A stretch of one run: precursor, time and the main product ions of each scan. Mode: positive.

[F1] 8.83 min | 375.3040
250.1729 100
249.1589 62
223.1490 58
375.3072 52
253.1936 49
211.1464 42
237.1634 41
234.1389 40
207.1104 29
252.1851 29

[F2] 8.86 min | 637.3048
637.3030 100
393.0820 23
581.2428 14
449.1524 10
450.1484 8
337.0300 7
479.2642 5
469.1142 5
189.1683 4
394.0879 4

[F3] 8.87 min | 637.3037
637.3022 100
449.1466 16
581.2391 12
582.2404 6
337.0251 4
241.1941 4
173.0982 4
259.1666 4
525.1823 3
198.0820 3

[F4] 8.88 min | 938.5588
573.4835 100
574.4874 46
599.5056 15
317.2481 15
936.7322 12
935.5345 11
936.5367 9
575.4780 8
589.4806 8
467.3689 7

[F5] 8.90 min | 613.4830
613.4775 100
610.7256 21
325.2560 19
364.1895 18
214.1229 17
220.0998 17
464.3689 17
257.1855 16
397.3467 16
611.4664 16

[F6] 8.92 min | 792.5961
184.0729 100
774.5886 49
792.5922 42
790.5818 30
498.3770 24
652.4805 23
756.5779 21
775.5925 20
692.5140 16
772.5638 16

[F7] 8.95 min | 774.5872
756.5748 100
757.5762 54
496.3633 27
573.4866 16
758.5820 14
497.3670 9
574.4897 5
478.3476 5
184.0711 4
772.6157 4

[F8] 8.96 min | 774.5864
756.5757 100
757.5800 58
496.3640 25
758.5842 17
573.4875 15
494.3450 6
497.3638 5
574.4890 5
184.0734 5
236.1462 4

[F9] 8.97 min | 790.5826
790.5844 100
184.0729 26
498.3792 25
772.5718 19
773.5679 16
774.5845 16
756.5793 15
757.5800 12
510.3423 11
685.5012 10

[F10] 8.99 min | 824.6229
824.6198 100
822.6088 28
184.0721 26
772.5775 16
774.5795 13
500.3938 11
560.3708 9
791.5903 8
790.5782 8
654.4877 7

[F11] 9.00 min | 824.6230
824.6228 100
184.0734 33
822.6062 26
772.5759 17
790.5887 17
500.3890 10
791.5934 9
501.4013 9
792.5907 9
733.5300 8

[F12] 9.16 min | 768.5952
750.5903 100
628.4790 76
768.5919 74
474.3769 72
732.5720 68
751.5876 51
280.2639 33
475.3780 22
734.5838 19
512.3683 18

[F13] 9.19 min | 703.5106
703.5090 100
367.2419 11
700.4894 9
368.2527 4
699.4824 4
701.4891 4
701.4537 4
184.0716 4
564.5035 3
563.5134 3

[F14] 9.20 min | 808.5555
664.4010 100
184.0755 33
665.4095 28
622.4844 20
623.5031 20
808.5652 17
346.2709 16
600.5080 16
722.5381 16
806.5956 15

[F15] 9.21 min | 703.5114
703.5110 100
367.2440 11
423.2714 4
338.3386 3
700.4838 3
701.4862 2
563.5052 2
364.3589 2
282.2757 2
337.2728 2

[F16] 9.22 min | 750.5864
732.5748 100
733.5809 50
275.2330 14
386.3369 13
496.3657 12
734.5910 10
470.3463 9
472.3648 9
498.3810 7
748.6039 7

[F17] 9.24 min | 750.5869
732.5769 100
733.5810 44
386.3381 27
734.5852 18
275.2370 16
748.5909 16
472.3624 16
280.2621 15
274.2509 10
554.4882 10

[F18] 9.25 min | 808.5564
664.4010 100
665.4079 37
184.0735 24
621.4861 18
623.4974 11
756.6014 9
628.4000 9
790.5282 9
346.2743 9
666.3990 9

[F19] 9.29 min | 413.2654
413.2625 100
301.1448 72
189.0149 62
302.1433 38
170.1060 14
302.1820 12
226.1697 12
189.1003 11
236.1497 11
410.3044 10

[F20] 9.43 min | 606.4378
276.1607 100
258.1521 68
322.1668 63
217.1221 60
434.2850 55
336.1867 40
606.4313 36
323.1698 35
364.1740 30
382.1817 27

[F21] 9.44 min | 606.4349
276.1594 100
258.1487 60
434.2945 56
336.1788 52
606.4384 41
364.1793 40
322.1700 37
277.1639 30
217.1231 23
323.1680 20

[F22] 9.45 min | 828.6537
778.6138 100
710.5584 76
779.6202 49
184.0715 48
748.5651 40
573.4909 36
656.5009 34
760.6106 31
780.6205 23
628.4976 18

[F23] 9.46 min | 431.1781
431.1797 100
429.3686 23
411.3541 11
394.3510 8
412.3616 6
187.1488 5
393.3514 5
189.1297 5
215.1382 5
175.1389 5

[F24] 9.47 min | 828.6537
710.5477 100
778.6165 96
656.5104 88
748.5696 82
779.6223 58
184.0719 50
760.6156 42
828.6603 40
711.5546 32
628.4701 30

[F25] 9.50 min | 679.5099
679.5118 100
677.4640 28
423.2724 14
239.0948 12
477.3277 11
367.2436 10
300.2836 10
313.2719 9
676.4613 8
677.5208 8

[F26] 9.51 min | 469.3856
469.3855 100
268.2643 12
257.2623 4
240.2402 4
364.3521 4
304.2088 3
283.8031 3
267.2854 3
239.2566 3
369.3627 3

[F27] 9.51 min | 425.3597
425.3621 100
314.1873 25
355.2560 7
299.1615 6
258.1282 5
393.3492 5
349.2968 5
213.1235 4
355.2271 4
370.2439 4

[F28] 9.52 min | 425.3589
425.3607 100
314.1863 18
355.2264 9
423.4698 6
243.0999 5
203.1779 4
208.0853 4
409.3489 4
197.0967 4
182.1161 3

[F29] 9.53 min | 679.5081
679.5148 100
677.4207 20
676.4644 14
239.0932 14
467.3742 11
489.3545 10
423.2725 10
221.0781 9
299.3005 8
237.0744 8

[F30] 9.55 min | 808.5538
808.5540 100
805.5002 23
774.5807 23
806.5118 20
707.5269 10
621.4926 9
776.6030 9
748.5726 8
806.6098 7
184.0739 6

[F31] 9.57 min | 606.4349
322.1642 100
304.1529 30
276.1578 27
434.2876 20
323.1674 16
277.1613 12
606.4407 10
258.1465 7
416.2809 7
546.4133 6

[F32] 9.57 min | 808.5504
808.5508 100
805.5081 29
806.5238 20
774.5846 17
184.0733 16
806.6156 15
706.5248 9
341.1474 9
749.5126 7
498.3790 7

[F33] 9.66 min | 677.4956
677.4976 100
421.2563 15
365.2317 11
577.4035 11
675.4825 8
507.3660 8
577.5198 6
294.1330 5
674.4664 5
335.2301 4

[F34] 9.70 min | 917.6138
415.1742 100
527.2994 93
471.2378 87
581.2376 30
563.2262 29
619.2943 26
528.3018 22
472.2390 22
675.3561 20
731.4141 20

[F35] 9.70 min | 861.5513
471.2383 100
415.1732 98
527.3038 81
528.3016 34
563.2288 29
675.3434 29
416.1793 28
861.5519 24
472.2399 20
619.2929 20

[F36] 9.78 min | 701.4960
701.4959 100
563.5049 25
365.2292 16
355.0688 11
421.2522 11
359.0292 9
356.0706 8
699.3713 7
341.0174 6
545.3828 6

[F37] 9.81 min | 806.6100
706.5220 100
707.5292 61
804.5977 60
756.5855 46
498.3790 45
806.6044 42
774.5813 42
512.3582 35
621.4884 34
507.4027 30

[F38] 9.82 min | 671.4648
669.4659 100
671.4742 54
575.4994 50
261.2202 38
573.4851 32
610.4534 30
313.2727 30
576.4973 18
389.2336 16
609.4553 14

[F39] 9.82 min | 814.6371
750.5864 100
184.0727 64
682.5197 48
814.6391 40
683.5294 29
764.6000 24
811.5769 22
628.4799 22
751.5834 20
812.6526 19

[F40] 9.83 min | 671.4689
669.4694 100
573.4814 64
261.2220 58
671.4782 52
583.3899 50
333.2020 39
575.5005 34
239.2430 33
243.2130 30
584.3943 29

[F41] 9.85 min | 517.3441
307.1075 100
363.1716 99
251.0481 60
364.1740 40
375.2707 14
308.1132 11
365.1642 11
284.1054 9
514.5178 7
306.0705 7

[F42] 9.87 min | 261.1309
261.1298 100
259.1278 12
205.0647 8
215.8904 8
219.1817 7
201.0990 5

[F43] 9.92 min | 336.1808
167.9920 100
256.2638 54
336.1777 34
257.2666 20
225.1237 14
169.9883 13
288.2675 9
230.8689 9
169.0002 8
294.2494 8

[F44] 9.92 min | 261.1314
261.1287 100
218.1839 10
181.0725 10
184.0937 9
191.1235 9
192.1518 9
218.1685 9
203.0943 5

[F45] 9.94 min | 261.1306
261.1334 100
184.0986 13
201.1145 11
228.8896 4

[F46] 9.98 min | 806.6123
774.5848 100
756.5756 59
706.5246 56
620.4763 40
498.3767 31
619.4627 31
652.4801 30
806.6108 30
707.5290 26
775.5965 25

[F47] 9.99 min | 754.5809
276.2671 100
556.5115 56
496.3601 55
538.4977 51
280.2634 43
671.5229 39
184.0730 38
376.3223 30
539.5026 29
277.2743 28

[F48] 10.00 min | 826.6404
826.6314 100
502.4095 21
656.5098 20
776.5940 14
824.5714 12
560.3892 11
655.4816 10
794.6365 10
503.4209 9
824.6113 9

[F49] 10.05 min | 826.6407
826.6440 100
823.5532 12
824.5554 10
656.4955 8
824.6534 8
778.6121 7
822.5563 7
205.1425 7
503.4159 7
478.9604 7

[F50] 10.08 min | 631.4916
277.2164 100
337.2729 59
265.1912 42
351.2530 27
278.2149 21
269.2342 13
179.1469 12
300.0679 10
610.5066 10
611.5065 10

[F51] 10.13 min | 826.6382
826.6415 100
824.5695 19
824.6293 18
792.6300 16
629.4755 13
561.3860 11
560.3873 10
671.5168 10
823.5583 10
311.1505 9

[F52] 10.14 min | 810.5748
337.2744 100
599.5067 45
338.2788 35
362.1619 34
600.5105 20
617.5171 17
380.1670 15
184.0722 13
808.6234 12
339.2772 10

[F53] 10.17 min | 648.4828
286.1425 100
378.2252 87
406.2253 65
277.2150 57
304.1459 31
309.2071 31
434.2943 31
379.2422 29
190.1234 28
339.2834 27

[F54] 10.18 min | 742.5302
599.5048 100
600.5081 49
738.6157 32
739.6153 16
263.2359 15
601.5121 11
306.2791 7
476.3822 7
245.2250 6
337.2783 5

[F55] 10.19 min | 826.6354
826.6407 100
824.6227 15
467.3741 15
545.3398 14
637.4724 10
560.3757 10
561.3840 10
793.5961 10
502.4012 10
764.5650 10

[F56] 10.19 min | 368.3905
368.3897 100
284.2957 27
285.3074 20
312.3290 18
366.3745 13
199.9712 6
366.1974 6
309.1324 6
261.0067 5
325.3129 4

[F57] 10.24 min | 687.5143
687.5158 100
351.2540 19
575.5042 12
685.4300 8
631.5010 7
685.4897 5
295.1139 5
266.1006 5
239.2300 5
407.2727 4

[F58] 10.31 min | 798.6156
798.6130 100
766.5748 47
597.4843 28
619.4660 23
743.4515 23
710.5037 18
776.6132 16
493.4153 15
659.4842 15
767.5802 15

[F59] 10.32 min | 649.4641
649.4625 100
647.4432 34
537.3346 22
337.2733 15
353.2674 14
615.5040 12
535.3215 10
538.3411 10
279.2301 9
322.1732 7

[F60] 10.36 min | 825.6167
334.1628 100
352.1754 95
335.1661 25
529.3705 25
288.1586 24
823.5614 23
306.1711 19
353.1724 16
792.5881 16
332.1494 16

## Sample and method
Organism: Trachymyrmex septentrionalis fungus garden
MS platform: maXis
Extract: dichloromethane/methanol
Method: C18 reversed phase, ESI, maXis Q-TOF
Material: fungus garden
Dataset: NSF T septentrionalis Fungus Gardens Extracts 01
